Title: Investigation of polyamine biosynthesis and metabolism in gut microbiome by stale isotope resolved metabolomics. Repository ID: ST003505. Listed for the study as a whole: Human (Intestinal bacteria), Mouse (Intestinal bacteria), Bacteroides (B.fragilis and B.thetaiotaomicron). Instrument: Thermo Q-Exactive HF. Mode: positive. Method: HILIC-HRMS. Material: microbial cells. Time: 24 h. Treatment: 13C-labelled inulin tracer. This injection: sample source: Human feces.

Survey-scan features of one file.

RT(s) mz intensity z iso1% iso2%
446 322.1869 7.1e5 - - -
446 374.2393 4.2e5 - - -
446 238.1282 2.5e5 - - -
446 167.0524 2.3e5 - - -
446 420.1965 2.1e5 - - -
447 347.2285 1.1e6 - - -
447 423.1467 4.9e5 - - -
447 566.2107 4.3e5 - - -
447 146.1650 2.7e5 - - -
447 653.3610 2.4e5 1 33 -
448 375.2343 5.9e5 - - -
448 118.0864 1.5e6 1 9 -
448 194.0484 3.2e5 - - -
448 84.0449 3.2e5 - - -
448 75.0269 2.8e5 - - -
449 74.0971 2.2e6 - - -
449 104.0709 1.9e6 - - -
449 168.0489 1.5e6 - - -
449 160.1401 1.3e6 - - -
449 152.0737 1.3e6 1 17 -
449 60.0452 9.8e5 - - -
449 163.1154 4.9e5 - - -
449 70.0659 4.8e5 - - -
449 160.0804 4.5e5 - - -
449 134.0447 4.2e5 - - -
449 172.1524 2.3e5 - - -
449 151.9744 2.2e5 - - -
449 111.0555 2.1e5 - - -
449 83.0609 2.1e5 - - -
449 124.0870 2.0e5 - - -
449 160.1385 1.2e6 - - -
449 371.1008 8.1e5 1 34 18
449 162.1399 7.0e5 - - -
449 124.0394 5.3e5 1 7 -
449 266.1148 2.7e5 - - -
449 167.0525 2.3e5 - - -
449 258.0879 2.3e5 - - -
449 149.0447 2.0e5 - - -
450 261.0980 5.8e5 - - -
450 160.1859 4.9e5 - - -
451 256.0812 1.1e6 - - -
453 70.0658 3.1e5 - - -
453 146.1247 2.3e5 - - -
453 102.1316 2.1e5 - - -
453 146.1649 2.1e5 - - -
454 388.2551 2.0e5 - - -
455 118.0864 1.1e6 - - -
455 148.0426 9.0e5 - - -
455 160.1266 7.7e5 - - -
455 146.1237 2.3e5 - - -
456 130.0499 1.7e6 1 8 -
456 118.0864 1.2e6 - - -
456 244.0925 3.9e5 - - -
456 70.0658 3.3e5 - - -
456 146.1124 2.4e5 - - -
456 151.9744 2.1e5 - - -
457 186.1851 1.8e6 1 12 -
457 176.0916 1.5e6 1 10 -
457 181.1277 9.9e5 1 13 -
457 233.1516 7.5e5 - - -
457 274.1870 6.4e5 1 15 -
457 344.1812 5.0e5 - - -
457 204.0978 4.7e5 - - -
457 137.0548 2.8e5 - - -
457 193.0640 2.1e5 - - -
457 386.2393 5.6e5 1 19 -
457 239.2245 3.4e5 - - -
457 130.0499 1.8e6 1 7 14
457 180.1243 4.8e5 - - -
457 250.0675 3.2e5 - - -
457 150.1124 2.6e5 - - -
457 202.1800 2.4e5 - - -
458 70.0658 2.3e5 - - -
461 80.0501 2.7e6 - - -
461 118.0864 1.2e6 - - -
461 247.0575 3.6e5 - - -
461 70.0659 2.6e5 - - -
461 147.0222 1.7e6 1 5 -
461 316.1871 3.5e5 - - -
461 169.0355 3.2e5 - - -
461 253.0775 3.5e5 - - -
461 234.1549 3.1e5 - - -
461 199.0824 2.1e5 - - -
463 231.1449 6.9e5 - - -
463 275.1346 2.8e5 - - -
463 277.1302 2.0e5 - - -
465 333.1686 2.1e5 - - -
466 168.0516 2.0e5 - - -
466 152.0737 7.4e5 - - -
467 190.1072 7.5e5 - - -
467 200.1028 2.4e5 - - -
468 104.0709 2.0e6 - - -
468 118.0864 1.1e6 - - -
468 162.0759 5.7e5 - - -
469 206.1489 1.4e6 - - -
471 205.1456 2.3e6 - - -
471 192.0864 4.0e5 - - -
471 315.0133 2.8e5 - - -
472 104.0708 2.5e6 - - -
472 234.1082 1.3e6 - - -
472 213.0982 1.1e6 1 8 -
472 152.0737 7.6e5 - - -
472 193.0818 2.5e5 - - -
472 133.0859 1.6e6 1 8 -
472 60.0452 8.4e5 - - -
472 150.0670 7.3e5 - - -
472 88.1125 5.8e5 - - -
472 106.0776 3.8e5 - - -
472 87.0445 2.5e5 - - -
472 246.1081 5.7e5 - - -
472 261.1190 4.9e5 - - -
472 150.0759 2.7e5 - - -
477 356.1448 2.8e5 - - -
480 233.1129 2.6e5 - - -
482 306.1591 7.0e5 1 12 9
482 247.1286 2.6e6 1 11 -
482 118.0864 2.1e6 - - -
482 104.0709 1.5e6 - - -
482 129.0659 7.7e5 - - -
482 229.1181 7.7e5 1 9 -
482 150.0671 6.2e5 - - -
482 133.0608 5.5e5 - - -
482 90.0918 5.3e5 - - -
482 278.1530 5.3e5 - - -
482 134.0811 4.7e5 - - -
482 181.0606 4.5e5 - - -
482 147.0763 3.6e5 - - -
482 243.1449 2.3e5 - - -
482 132.0655 2.3e5 - - -
482 150.0583 2.2e5 - - -
482 133.0318 2.0e5 - - -
484 102.0553 1.3e6 - - -
484 150.0671 3.9e5 - - -
484 361.2189 1.8e6 1 15 3
484 471.2923 3.6e5 - - -
484 299.0186 3.1e5 - - -
486 80.0501 2.6e6 - - -
488 257.9920 1.4e6 1 7 -
488 230.0956 2.2e5 - - -
488 121.0690 8.2e5 - - -
488 241.1292 6.1e5 - - -
488 150.0671 4.5e5 - - -
488 260.1602 2.5e5 - - -
489 259.9879 2.2e5 - - -
490 244.0926 2.7e5 - - -
490 118.0864 1.2e6 - - -
490 275.1235 3.4e5 - - -
490 303.2024 2.7e5 - - -
491 462.2376 7.7e5 1 24 -
491 389.2391 7.4e5 - - -
491 374.2394 4.3e5 1 21 11
491 432.2562 3.6e5 - - -
491 402.2456 2.7e5 1 20 -
494 130.1590 5.1e5 1 10 -
494 152.0737 4.3e5 - - -
494 146.0811 4.3e5 - - -
494 195.1233 3.6e5 - - -
494 333.2128 3.3e5 - - -
494 220.0926 2.6e5 - - -
494 279.1376 2.5e5 - - -
494 205.1181 2.4e5 - - -
494 315.2024 8.8e5 1 14 -
494 247.1842 7.7e5 - - -
494 277.1303 6.7e5 - - -
494 150.0671 4.2e5 - - -
494 231.6224 4.1e5 2 21 -
494 248.1877 3.6e5 - - -
494 252.1440 2.0e5 - - -
495 118.0864 1.3e6 - - -
495 250.1944 5.0e5 - - -
495 249.0537 4.2e5 - - -
495 332.0750 3.2e5 - - -
495 251.1976 2.7e5 - - -
495 275.1904 7.4e5 - - -
495 448.2039 2.3e5 - - -
495 450.2112 2.1e5 - - -
496 80.0501 1.8e6 - - -
497 120.0613 2.7e5 - - -
497 278.2006 2.1e5 - - -
498 276.1939 2.4e5 - - -
499 118.0864 1.4e6 - - -
500 120.0614 2.9e5 - - -
501 118.0864 1.7e6 - - -
501 150.0671 4.8e5 - - -
501 80.0501 2.5e6 - - -
501 121.0689 2.4e6 - - -
501 116.0708 1.0e6 - - -
501 176.0915 6.7e5 - - -
501 123.0756 2.6e5 - - -
502 120.0611 3.6e5 - - -
503 118.0864 1.4e6 - - -
504 73.0655 2.5e6 1 5 13
504 118.0864 2.1e6 1 6 -
504 104.0709 1.5e6 - - -
504 101.0601 8.8e5 1 5 32
504 150.0671 6.4e5 - - -
504 122.0723 4.0e5 - - -
504 122.0698 3.3e5 - - -
504 84.0449 3.1e5 - - -
504 99.0808 2.7e5 - - -
504 121.0627 2.5e5 - - -
504 123.0756 2.2e5 - - -
504 133.0859 1.5e6 1 8 -
504 130.0499 1.1e6 - - -
504 60.0452 8.9e5 - - -
504 152.0737 6.7e5 - - -
504 204.0865 5.1e5 1 10 -
504 233.1064 4.3e5 - - -
504 206.0932 4.1e5 - - -
504 79.0218 3.8e5 - - -
504 246.2084 2.4e5 - - -
504 86.0606 2.2e5 - - -
505 360.2236 3.4e5 - - -
505 118.0864 1.3e6 - - -
508 321.1400 4.3e5 - - -
509 92.0620 3.1e5 - - -
509 156.0697 2.4e5 - - -
511 156.0703 3.0e5 - - -
512 80.0501 2.1e6 - - -
513 118.0864 1.3e6 - - -
513 130.0498 1.1e6 - - -
513 439.2294 5.6e5 - - -
513 580.2441 2.8e5 - - -
514 133.0859 1.1e6 - - -
515 150.0671 6.3e5 - - -
515 156.0702 3.8e5 - - -
517 110.0715 2.6e6 - - -
517 174.0872 2.6e6 1 15 6
517 258.1098 2.2e6 - - -
517 130.0499 2.2e6 - - -
517 111.0555 1.4e6 1 7 -
517 152.0737 1.1e6 - - -
517 157.0737 1.0e6 - - -
517 245.1129 4.2e5 - - -
517 124.0870 3.8e5 - - -
517 162.0968 3.5e5 - - -
517 178.0585 2.4e5 - - -
517 223.1073 2.3e5 - - -
518 118.0864 1.6e6 - - -
518 136.0215 2.1e6 - - -
518 139.1116 9.3e5 - - -
518 128.1070 2.3e5 - - -
518 132.0565 2.2e5 - - -
518 121.0860 2.1e5 - - -
519 470.1748 5.9e5 - - -
519 469.1712 2.4e5 - - -
519 259.1286 2.2e5 - - -
520 110.0715 2.6e6 1 8 -
520 132.0655 1.3e6 - - -
520 133.0859 1.3e6 - - -
520 116.0707 1.2e6 1 7 10
520 108.0558 1.2e6 - - -
520 93.0654 9.1e5 - - -
520 101.0601 8.3e5 1 7 -
520 103.1250 2.7e5 - - -
520 160.1717 2.4e5 - - -
520 100.0761 2.3e5 - - -
520 91.0524 2.1e5 - - -
520 111.0555 1.6e6 - - -
520 152.0737 1.1e6 - - -
520 156.0704 4.3e5 - - -
520 116.0166 3.2e5 - - -
520 372.1003 2.7e5 - - -
520 86.0606 2.4e5 - - -
520 467.1639 2.1e5 - - -
520 166.0530 2.1e5 - - -
520 83.0609 2.0e5 - - -
520 162.0759 2.0e5 - - -
521 468.1680 8.2e5 - - -
521 466.1607 6.9e5 - - -
521 317.1927 5.5e5 - - -
522 130.0498 1.7e6 - - -
522 283.0413 5.7e5 - - -
523 118.0864 2.1e6 - - -
523 132.0655 1.0e6 - - -
523 116.0707 8.9e5 - - -
523 102.1316 5.1e5 - - -
523 129.0658 1.3e6 - - -
524 80.0501 1.8e6 - - -
524 118.0864 1.1e6 - - -
525 152.0737 8.4e5 - - -
526 361.1712 6.8e5 1 22 -
526 130.0498 2.3e6 - - -
526 120.0656 1.9e6 - - -
526 110.0715 1.3e6 - - -
526 371.1007 7.0e5 1 24 19
526 132.0767 6.2e5 - - -
526 153.1273 5.8e5 - - -
527 152.0737 1.3e6 - - -
527 304.9749 1.3e6 - - -
527 289.1867 8.0e5 - - -
527 131.0450 4.0e5 - - -
527 118.0864 2.3e6 - - -
527 73.0655 2.0e6 - - -
527 133.0859 1.4e6 - - -
528 146.0269 7.0e5 - - -
528 148.0426 4.4e5 - - -
528 306.9706 2.4e5 - - -
528 152.0737 1.4e6 - - -
528 150.0671 1.3e6 - - -
528 134.0810 3.5e5 - - -
528 132.0565 2.3e5 - - -
529 73.0655 1.7e6 - - -
529 103.1250 2.2e5 - - -
530 132.0565 2.4e5 - - -
531 229.1293 2.9e5 - - -
531 483.2559 2.6e5 - - -
531 501.2185 2.3e5 1 26 -
531 156.0706 2.3e5 - - -
532 152.0737 1.3e6 - - -
533 118.0866 1.3e6 - - -
533 90.0588 2.3e5 - - -
534 220.1393 2.5e5 - - -
535 217.1293 2.7e6 - - -
535 131.0451 9.2e5 - - -
535 191.0775 8.2e5 - - -
536 174.0508 6.1e5 1 12 -
536 218.1326 5.3e5 - - -
536 80.0501 1.8e6 - - -
536 102.1245 3.9e5 - - -
537 152.0737 1.6e6 - - -
537 131.0815 5.4e5 - - -
537 120.0656 1.7e6 - - -
538 151.0897 3.0e5 - - -
539 150.0670 1.9e6 - - -
540 441.2126 1.3e6 - - -
540 442.2162 7.9e5 - - -
540 146.0270 7.0e5 - - -
540 443.2194 6.5e5 - - -
540 195.1434 6.3e5 - - -
540 194.1400 5.9e5 - - -
540 444.2227 4.6e5 - - -
540 445.2264 2.4e5 - - -
540 72.0815 2.0e5 - - -
540 120.0656 2.6e6 1 8 6
540 152.0737 2.5e6 - - -
540 73.0655 2.4e6 1 5 6
540 133.0859 1.6e6 1 9 -
540 101.0601 1.4e6 - - -
540 131.0815 1.1e6 1 9 10
540 196.1467 6.9e5 1 11 -
540 153.1273 4.4e5 - - -
540 88.1125 2.4e5 - - -
540 149.0804 2.2e5 - - -
541 103.1250 3.3e5 - - -
541 113.1075 2.2e5 - - -
541 130.0862 2.1e5 - - -
542 149.0830 1.2e6 - - -
543 133.0882 2.0e5 - - -
545 104.0709 2.3e6 - - -
545 84.0449 1.7e6 - - -
545 101.0601 1.5e6 - - -
545 187.1804 2.7e5 - - -
546 232.1927 2.5e6 1 24 -
546 226.0199 2.5e6 1 8 -
546 230.1860 1.5e6 - - -
546 151.0897 8.5e5 - - -
546 102.1247 4.8e5 - - -
546 147.0702 4.0e5 - - -
546 341.0899 3.9e5 - - -
546 147.0710 3.7e5 - - -
546 333.5645 3.6e5 - - -
546 206.0480 3.5e5 - - -
546 149.0447 2.6e5 - - -
546 388.1272 2.4e5 - - -
546 137.0596 2.1e5 - - -
546 137.1324 2.0e5 - - -
546 234.1994 1.6e6 - - -
546 134.0632 9.2e5 - - -
546 231.1894 4.7e5 - - -
546 128.0723 2.2e5 - - -
547 372.1005 2.1e5 - - -
548 74.0607 2.6e6 - - -
548 84.0449 1.4e6 - - -
548 682.1756 3.3e5 - - -
548 235.2027 2.2e5 - - -
549 665.1187 4.6e5 1 69 -
549 679.1658 2.5e5 - - -
549 290.1343 2.5e5 - - -
549 120.0656 1.8e6 - - -
549 73.0655 2.7e6 - - -
549 90.0554 1.8e6 - - -
549 151.0897 1.0e6 1 19 -
549 101.0713 1.0e6 - - -
549 87.0446 9.5e5 - - -
549 86.0605 7.5e5 - - -
549 148.0733 4.9e5 - - -
549 150.0863 4.8e5 - - -
549 103.1250 4.6e5 - - -
549 236.2061 3.3e5 - - -
549 148.0540 2.9e5 - - -
549 338.5816 2.9e5 - - -
549 184.1080 2.9e5 - - -
549 86.0516 2.2e5 - - -
549 228.0157 2.2e5 - - -
549 72.0815 2.2e5 - - -
550 664.1155 1.6e6 - - -
550 315.2023 5.4e5 1 8 -
550 136.0618 5.0e5 - - -
550 674.1491 4.9e5 1 65 88
